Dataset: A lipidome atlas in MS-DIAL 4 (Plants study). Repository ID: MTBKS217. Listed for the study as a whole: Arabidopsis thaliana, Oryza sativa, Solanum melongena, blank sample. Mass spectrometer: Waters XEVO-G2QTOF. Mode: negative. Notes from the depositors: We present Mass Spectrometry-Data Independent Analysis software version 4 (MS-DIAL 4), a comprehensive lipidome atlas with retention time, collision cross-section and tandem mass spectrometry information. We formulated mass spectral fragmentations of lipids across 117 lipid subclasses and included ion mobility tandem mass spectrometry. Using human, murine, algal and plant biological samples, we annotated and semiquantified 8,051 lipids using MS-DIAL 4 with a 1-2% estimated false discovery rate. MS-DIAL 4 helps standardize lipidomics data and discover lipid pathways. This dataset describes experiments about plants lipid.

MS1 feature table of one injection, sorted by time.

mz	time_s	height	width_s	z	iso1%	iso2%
150.065	800	3.6e2	2	-	-	-
112.989	800	2.9e2	2	-	-	-
146.962	800	3.8e2	4	-	-	-
695.471	800	2.9e2	2	-	-	-
142.883	800	2.8e2	8	-	-	-
100.933	800	2.6e2	6	-	-	-
178.978	801	4.3e2	3	-	-	-
221.843	802	3.8e2	3	-	-	-
148.048	802	3.4e2	2	-	-	-
256.958	802	4.9e2	3	-	-	-
106.040	802	3.6e2	11	-	-	-
182.837	802	3.2e2	2	-	-	-
341.052	803	4.9e2	4	-	-	-
132.867	803	3.8e2	3	-	-	-
146.935	803	5.0e2	2	-	-	-
145.933	803	4.7e2	2	-	-	-
207.838	803	2.6e2	9	-	-	-
255.820	803	4.0e2	1	-	-	-
257.817	803	3.3e2	3	-	-	-
206.971	804	5.9e2	4	-	-	-
146.965	804	3.0e2	3	-	-	-
127.872	804	2.6e2	2	-	-	-
299.001	804	3.1e2	5	-	-	-
134.864	804	3.3e2	2	-	-	-
158.975	804	2.9e2	5	-	-	-
144.878	804	2.5e2	4	-	-	-
322.718	805	4.6e2	3	-	-	-
320.714	805	4.5e2	2	-	-	-
144.883	805	3.4e2	2	-	-	-
110.042	805	2.8e2	2	-	-	-
180.923	805	4.4e2	2	-	-	-
178.979	806	6.0e2	3	-	-	-
161.850	806	3.6e2	1	-	-	-
261.889	806	3.0e2	3	-	-	-
146.967	806	3.7e2	2	-	-	-
110.036	807	3.6e2	1	-	-	-
189.858	807	5.0e2	8	-	-	-
137.010	807	3.3e2	1	-	-	-
318.714	807	2.5e2	2	-	-	-
187.942	807	2.9e2	1	-	-	-
